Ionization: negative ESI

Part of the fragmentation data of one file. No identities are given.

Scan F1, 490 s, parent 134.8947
> 99.9259; 3
> 134.8950; 100

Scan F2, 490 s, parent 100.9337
> 55.0190; 72
> 59.0139; 39
> 71.0139; 49
> 73.0295; 100
> 83.0138; 32
> 100.9336; 22

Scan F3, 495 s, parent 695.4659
> 695.4658; 100

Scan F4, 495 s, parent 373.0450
> 202.0788; 13
> 225.0074; 31
> 357.0135; 100
> 358.9926; 7
> 373.0450; 86

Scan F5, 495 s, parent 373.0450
> 91.0221; 57
> 357.0135; 89
> 373.0452; 100

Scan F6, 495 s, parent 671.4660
> 671.4660; 100

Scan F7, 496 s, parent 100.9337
> 98.9392; 5
> 100.9337; 100

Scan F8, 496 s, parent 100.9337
> 55.0190; 61
> 59.0139; 43
> 71.0139; 47
> 73.0295; 100
> 83.0138; 36
> 100.9338; 25

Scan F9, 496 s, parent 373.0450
> 373.0450; 100

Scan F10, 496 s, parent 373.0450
> 202.0788; 30
> 208.9762; 50
> 225.0076; 60
> 357.0135; 100
> 373.0453; 31

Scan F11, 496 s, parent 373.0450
> 91.0221; 100
> 357.0135; 69

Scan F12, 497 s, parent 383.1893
> 381.1949; 4
> 383.1893; 100

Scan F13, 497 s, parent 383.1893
> 99.9258; 12
> 115.9208; 7
> 116.9286; 21
> 202.0788; 4
> 371.1888; 1
> 383.1896; 100

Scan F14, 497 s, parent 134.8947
> 134.8665; 11
> 134.8949; 100
> 134.9223; 1

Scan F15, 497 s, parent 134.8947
> 134.8658; 33
> 134.8948; 100

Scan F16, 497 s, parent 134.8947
> 99.9259; 4
> 134.8949; 100

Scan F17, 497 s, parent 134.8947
> 99.9258; 5
> 134.8949; 100

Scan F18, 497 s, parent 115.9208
> 99.9258; 25
> 115.9208; 100

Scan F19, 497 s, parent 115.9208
> 99.9258; 24
> 115.9208; 100

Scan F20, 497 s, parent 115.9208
> 99.9259; 26
> 115.9209; 100

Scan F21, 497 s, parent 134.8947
> 99.9258; 4
> 134.8949; 100

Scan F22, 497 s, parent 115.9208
> 99.9258; 27
> 115.9208; 100

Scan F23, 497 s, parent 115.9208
> 99.9258; 26
> 115.9208; 100

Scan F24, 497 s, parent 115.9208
> 99.9258; 28
> 115.9208; 100

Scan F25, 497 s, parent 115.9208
> 99.9258; 3
> 115.9209; 100

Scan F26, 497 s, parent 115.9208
> 99.9256; 4
> 115.9208; 100

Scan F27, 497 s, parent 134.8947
> 132.9002; 5
> 134.8947; 100

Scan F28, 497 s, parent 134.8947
> 134.8675; 4
> 134.8948; 100
> 134.9220; 1

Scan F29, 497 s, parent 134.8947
> 134.8667; 9
> 134.8949; 100
> 134.9224; 1
> 135.0425; 1

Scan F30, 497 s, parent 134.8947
> 134.8659; 6
> 134.8949; 100
> 134.9221; 1
